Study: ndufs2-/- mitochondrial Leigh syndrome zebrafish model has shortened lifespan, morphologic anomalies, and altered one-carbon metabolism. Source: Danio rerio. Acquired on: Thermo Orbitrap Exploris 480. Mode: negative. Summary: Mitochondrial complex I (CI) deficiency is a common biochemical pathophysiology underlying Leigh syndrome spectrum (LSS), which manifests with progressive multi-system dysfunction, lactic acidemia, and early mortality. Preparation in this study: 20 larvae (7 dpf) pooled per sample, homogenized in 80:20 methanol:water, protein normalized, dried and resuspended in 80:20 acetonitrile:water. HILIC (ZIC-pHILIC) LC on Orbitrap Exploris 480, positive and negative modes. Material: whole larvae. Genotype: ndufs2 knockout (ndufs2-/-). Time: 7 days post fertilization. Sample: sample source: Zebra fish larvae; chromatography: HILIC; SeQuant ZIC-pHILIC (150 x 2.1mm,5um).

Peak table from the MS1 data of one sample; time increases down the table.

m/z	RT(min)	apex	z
185.082	7.59	3.2e5	-
418.001	7.59	3.1e5	-
109.030	7.62	1.6e6	-
303.052	7.62	1.2e6	-
98.967	7.62	1.1e6	-
201.041	7.62	1.0e6	-
229.053	7.62	9.6e5	-
279.077	7.62	9.5e5	-
350.053	7.62	7.5e5	-
141.056	7.62	6.5e5	-
306.034	7.62	4.9e5	-
183.963	7.62	4.2e5	-
328.071	7.64	1.9e6	-
169.015	7.64	1.0e6	-
417.113	7.64	9.7e5	-
293.040	7.64	6.4e5	-
505.107	7.64	6.0e5	-
416.113	7.64	5.9e5	-
771.064	7.64	5.2e5	-
145.015	7.64	5.0e5	-
880.152	7.64	4.6e5	-
352.122	7.64	4.5e5	-
134.895	7.64	4.4e5	-
197.940	7.64	4.3e5	-
311.296	7.64	2.8e5	-
1005.167	7.64	2.6e5	-
143.072	7.64	2.3e5	-
511.094	7.64	2.0e5	-
308.099	7.67	2.0e6	1
307.030	7.67	1.9e6	-
999.111	7.67	1.3e6	1
413.135	7.67	9.6e5	-
125.005	7.67	6.8e5	-
88.004	7.67	3.6e5	-
294.032	7.67	3.6e5	-
127.015	7.67	3.4e5	-
285.271	7.67	3.0e5	-
390.110	7.67	2.7e5	-
290.089	7.67	2.5e5	-
318.980	7.67	2.5e5	-
374.037	7.67	2.2e5	-
624.067	7.69	2.1e6	-
286.979	7.69	1.8e6	-
125.007	7.69	1.7e6	-
433.114	7.69	1.1e6	-
1124.126	7.69	6.8e5	-
273.000	7.69	5.6e5	-
1059.546	7.69	4.8e5	-
626.063	7.69	4.8e5	-
327.037	7.69	4.7e5	-
96.976	7.69	4.2e5	-
896.079	7.69	4.2e5	-
537.008	7.69	3.2e5	-
787.038	7.69	2.9e5	-
646.049	7.69	2.8e5	-
396.007	7.69	2.7e5	-
303.090	7.69	1.9e5	-
127.052	7.71	2.2e6	-
187.109	7.71	1.0e6	-
403.070	7.71	3.7e5	-
116.026	7.71	3.2e5	-
294.084	7.71	2.3e5	-
554.248	7.71	2.2e5	-
574.133	7.71	2.1e5	-
316.035	7.71	1.8e5	-
156.999	7.71	1.7e5	-
406.104	7.74	1.4e6	-
173.082	7.74	1.4e6	-
388.086	7.74	5.5e5	-
207.030	7.74	5.4e5	-
490.151	7.74	3.0e5	-
197.076	7.74	1.6e5	-
245.115	7.76	1.5e6	1
365.136	7.76	8.7e5	1
377.090	7.76	8.1e5	-
248.060	7.76	8.1e5	-
377.086	7.76	7.1e5	-
270.077	7.76	6.9e5	-
308.033	7.76	4.3e5	-
299.025	7.76	3.7e5	-
272.008	7.76	3.4e5	-
101.072	7.76	3.1e5	-
177.041	7.76	2.7e5	-
215.068	7.76	2.7e5	-
223.073	7.76	2.2e5	-
205.018	7.76	2.2e5	-
441.071	7.76	2.1e5	-
84.046	7.76	2.1e5	-
335.096	7.76	1.8e5	-
156.067	7.76	1.7e5	-
142.999	7.78	2.3e6	-
466.124	7.78	1.5e6	1
109.041	7.78	1.4e6	-
292.059	7.78	1.1e6	-
181.039	7.78	7.4e5	-
125.036	7.78	6.1e5	-
912.133	7.78	5.6e5	-
1037.148	7.78	4.2e5	-
156.998	7.78	3.7e5	-
665.070	7.78	3.5e5	-
389.291	7.78	2.7e5	-
378.098	7.78	2.7e5	-
199.002	7.78	2.4e5	-
99.009	7.81	2.1e6	-
323.038	7.81	1.7e6	1
114.056	7.81	1.5e6	-
313.114	7.81	1.3e6	-
146.059	7.81	1.3e6	-
341.109	7.81	1.0e6	1
203.021	7.81	8.6e5	-
291.132	7.81	5.7e5	-
329.088	7.81	5.3e5	-
206.032	7.81	5.0e5	-
243.039	7.81	4.0e5	-
934.114	7.81	3.6e5	-
487.179	7.81	3.5e5	-
174.089	7.81	3.3e5	-
218.995	7.81	2.8e5	-
240.074	7.81	2.7e5	-
522.134	7.81	2.7e5	-
271.228	7.81	2.6e5	-
269.015	7.81	2.2e5	-
451.127	7.81	1.8e5	-
227.065	7.83	9.9e5	-
379.136	7.83	6.3e5	-
225.052	7.83	3.6e5	-
166.029	7.83	2.4e5	-
188.068	7.83	2.3e5	-
793.173	7.83	2.3e5	-
176.057	7.83	2.2e5	-
950.088	7.83	2.2e5	-
401.131	7.83	1.9e5	-
354.033	7.83	1.7e5	-
698.080	7.86	8.4e5	1
808.172	7.86	7.1e5	1
385.008	7.86	6.9e5	-
576.031	7.86	5.5e5	-
825.074	7.86	4.3e5	-
259.005	7.86	3.6e5	-
830.154	7.86	3.4e5	-
337.090	7.86	3.0e5	-
350.103	7.86	2.9e5	-
140.072	7.86	2.5e5	-
319.079	7.86	2.5e5	-
183.036	7.86	2.4e5	-
174.013	7.86	2.2e5	-
227.104	7.86	2.1e5	-
736.036	7.86	2.0e5	-
208.065	7.86	1.7e5	-
99.009	7.88	1.8e6	-
809.100	7.88	9.4e5	1
720.062	7.88	5.6e5	-
319.047	7.88	4.6e5	-
541.052	7.88	4.2e5	-
218.050	7.88	3.1e5	-
432.577	7.88	2.4e5	-
408.012	7.88	2.3e5	-
330.131	7.88	1.8e5	-
578.029	7.88	1.7e5	-
169.087	7.88	1.5e5	-
95.025	7.90	4.2e5	-
562.037	7.90	2.8e5	-
201.077	7.90	2.5e5	-
222.135	7.90	2.3e5	-
210.932	7.90	1.8e5	-
384.011	7.90	1.6e5	-
150.035	7.90	1.5e5	-
547.121	7.90	1.5e5	-
187.134	7.90	1.5e5	-
191.020	7.93	1.6e6	-
113.036	7.93	1.1e6	-
403.018	7.93	8.3e5	-
411.110	7.93	6.9e5	-
346.056	7.93	6.2e5	-
305.046	7.93	5.9e5	-
294.030	7.93	5.1e5	-
114.020	7.93	4.6e5	-
372.117	7.93	4.6e5	-
421.158	7.93	4.2e5	-
299.098	7.93	4.1e5	-
395.084	7.93	3.9e5	-
123.020	7.93	3.0e5	-
116.047	7.93	2.4e5	-
402.022	7.93	2.3e5	-
278.043	7.93	1.9e5	-
302.136	7.93	1.8e5	-
297.973	7.93	1.7e5	-
323.074	7.93	1.6e5	-
578.011	7.93	1.5e5	-
200.050	7.95	2.1e6	1
121.030	7.95	9.1e5	-
111.009	7.95	8.5e5	-
226.013	7.95	5.8e5	-
208.935	7.95	4.8e5	-
404.058	7.95	4.4e5	-
175.020	7.95	3.9e5	-
244.131	7.95	3.5e5	-
818.593	7.95	3.4e5	-
325.116	7.95	3.2e5	-
182.032	7.95	3.0e5	-
228.010	7.95	2.1e5	-
203.022	7.95	1.9e5	-
282.110	7.95	1.8e5	-
377.003	7.95	1.6e5	-
213.050	7.95	1.5e5	-
264.055	7.97	1.7e6	1
254.016	7.97	1.1e6	-
161.057	7.97	8.7e5	-
172.958	7.97	8.6e5	-
112.988	7.97	5.9e5	-
307.068	7.97	4.9e5	-
259.094	7.97	4.7e5	-
544.263	7.97	3.2e5	-
236.005	7.97	2.6e5	-
154.948	7.97	2.2e5	-
171.067	7.97	2.2e5	-
189.077	7.97	2.2e5	-
83.014	7.97	1.6e5	-
284.269	8.00	2.3e6	1
300.040	8.00	8.1e5	-
347.026	8.00	1.8e5	-
471.071	8.00	1.8e5	-
129.014	8.00	1.6e5	-
404.554	8.00	1.5e5	-
387.075	8.02	2.4e6	1
87.009	8.02	1.9e6	-
808.120	8.02	1.3e6	1
253.003	8.02	8.0e5	-
148.062	8.02	5.6e5	-
356.976	8.02	3.5e5	-
453.074	8.02	3.1e5	-
309.110	8.02	2.9e5	-
234.992	8.02	2.7e5	-
163.025	8.02	2.6e5	-
211.002	8.02	2.6e5	-
184.011	8.02	2.5e5	-
127.004	8.02	2.1e5	-
819.596	8.02	1.8e5	-
830.102	8.02	1.5e5	-
272.089	8.05	1.9e6	1
431.092	8.05	1.1e6	1
275.089	8.05	9.1e5	-
367.052	8.05	7.2e5	-
386.078	8.05	6.6e5	1
241.218	8.05	6.3e5	-
94.981	8.05	5.6e5	-
278.999	8.05	5.4e5	-
686.101	8.05	4.9e5	-
675.123	8.05	4.4e5	-
522.089	8.05	4.1e5	-
332.082	8.05	4.0e5	-
306.070	8.05	3.9e5	-
365.037	8.05	3.1e5	-
241.012	8.05	2.6e5	-
201.022	8.05	2.4e5	-
166.055	8.05	2.3e5	-
253.083	8.05	2.3e5	-
503.084	8.05	2.2e5	-
437.021	8.05	2.1e5	-
278.003	8.05	2.0e5	-
189.005	8.05	1.9e5	-
238.021	8.05	1.8e5	-
475.056	8.05	1.7e5	-
653.141	8.07	8.3e5	1
473.226	8.07	6.5e5	-
371.084	8.07	6.0e5	-
288.067	8.07	4.5e5	-
102.020	8.07	3.9e5	-
481.102	8.07	3.3e5	-
378.073	8.07	3.2e5	-
347.053	8.07	3.1e5	-
245.078	8.07	2.6e5	-
350.049	8.07	2.5e5	-
190.036	8.07	2.3e5	-
379.089	8.07	2.1e5	-
482.110	8.07	2.1e5	-
702.075	8.07	2.0e5	-
296.063	8.07	1.8e5	-
199.134	8.07	1.7e5	-
373.039	8.07	1.5e5	-
651.117	8.07	1.5e5	-
379.069	8.09	1.6e6	1
341.052	8.09	1.1e6	1
344.033	8.09	1.0e6	-
307.074	8.09	8.3e5	1
233.031	8.09	5.6e5	-
635.143	8.09	4.4e5	-
307.077	8.09	4.1e5	1
375.038	8.09	3.7e5	-
282.253	8.09	3.2e5	-
210.089	8.09	3.2e5	-
254.079	8.09	3.2e5	-
521.133	8.09	3.1e5	-
613.162	8.09	3.0e5	-
422.095	8.09	2.4e5	-
213.186	8.09	2.0e5	-
171.020	8.09	2.0e5	-
657.125	8.09	1.8e5	-
199.098	8.09	1.7e5	-
543.115	8.09	1.6e5	-
202.072	8.12	1.7e6	1
170.046	8.12	8.7e5	-
174.089	8.12	7.5e5	-
390.081	8.12	7.1e5	-
288.054	8.12	4.9e5	-
241.047	8.12	3.4e5	-
489.143	8.12	3.0e5	-
796.228	8.12	2.2e5	-
114.937	8.12	2.1e5	-
205.072	8.12	2.0e5	-
279.233	8.12	2.0e5	-
287.102	8.12	1.9e5	-
171.139	8.12	1.9e5	-
847.185	8.12	1.8e5	-
298.247	8.12	1.6e5	-
324.094	8.14	2.2e6	1
225.065	8.14	1.2e6	1
327.048	8.14	6.4e5	-
306.082	8.14	5.1e5	-
338.074	8.14	4.5e5	-
256.094	8.14	2.7e5	-
320.063	8.14	2.4e5	-
228.099	8.14	2.3e5	-
295.228	8.14	1.7e5	-
101.025	8.16	1.1e6	-
336.088	8.16	9.4e5	-
205.036	8.16	5.6e5	-
154.028	8.16	3.7e5	-
182.059	8.16	2.9e5	-
383.084	8.16	2.5e5	-
250.094	8.16	2.1e5	-
511.125	8.16	1.9e5	-
515.092	8.16	1.8e5	-
301.966	8.16	1.8e5	-
152.036	8.16	1.7e5	-
329.113	8.19	2.0e6	1
152.003	8.19	9.2e5	-
342.092	8.19	6.2e5	-
218.036	8.19	4.4e5	-
314.065	8.19	4.3e5	-
196.025	8.19	3.9e5	-
322.079	8.19	2.8e5	-
129.067	8.19	2.1e5	-
351.094	8.19	2.0e5	-
171.041	8.19	1.8e5	-
498.148	8.19	1.8e5	-
358.066	8.19	1.7e5	-
197.057	8.21	1.9e6	1
331.056	8.21	1.8e6	1
228.049	8.21	6.2e5	-
166.018	8.21	4.3e5	-
155.047	8.21	3.8e5	-
365.109	8.21	2.6e5	-
131.083	8.21	2.5e5	-
228.037	8.21	2.2e5	-
369.011	8.21	1.8e5	-
380.048	8.21	1.8e5	-
227.166	8.21	1.8e5	-
520.130	8.21	1.7e5	-
231.051	8.21	1.6e5	-
334.072	8.21	1.6e5	-
286.061	8.24	1.8e6	1
247.094	8.24	1.0e6	-
337.064	8.24	9.6e5	-
243.099	8.24	9.1e5	-
353.037	8.24	6.6e5	-
184.002	8.24	5.7e5	-
488.163	8.24	3.6e5	-
295.094	8.24	3.5e5	-
232.083	8.24	3.1e5	-
357.178	8.24	2.8e5	-
204.005	8.24	2.4e5	-
375.019	8.24	2.3e5	-
403.184	8.24	1.8e5	-
244.023	8.24	1.7e5	-
313.152	8.26	6.9e5	1
249.056	8.26	6.1e5	-
160.044	8.26	2.0e5	-
329.097	8.26	1.7e5	-
422.112	8.26	1.6e5	-
421.086	8.28	1.3e6	1
301.066	8.28	1.1e6	-
222.045	8.28	9.0e5	-
337.078	8.28	8.2e5	-
343.092	8.28	6.0e5	-
162.041	8.28	4.6e5	-
285.073	8.28	4.5e5	-
379.136	8.28	3.3e5	-
204.034	8.28	3.2e5	-
304.116	8.28	3.2e5	-
317.136	8.28	2.7e5	-
167.024	8.28	2.3e5	-
215.057	8.28	2.2e5	-
133.028	8.28	1.5e5	-
174.017	8.31	1.9e6	-
272.055	8.31	1.4e6	1
344.083	8.31	1.0e6	-
142.051	8.31	6.6e5	-
322.101	8.31	4.5e5	-
193.015	8.31	3.8e5	-
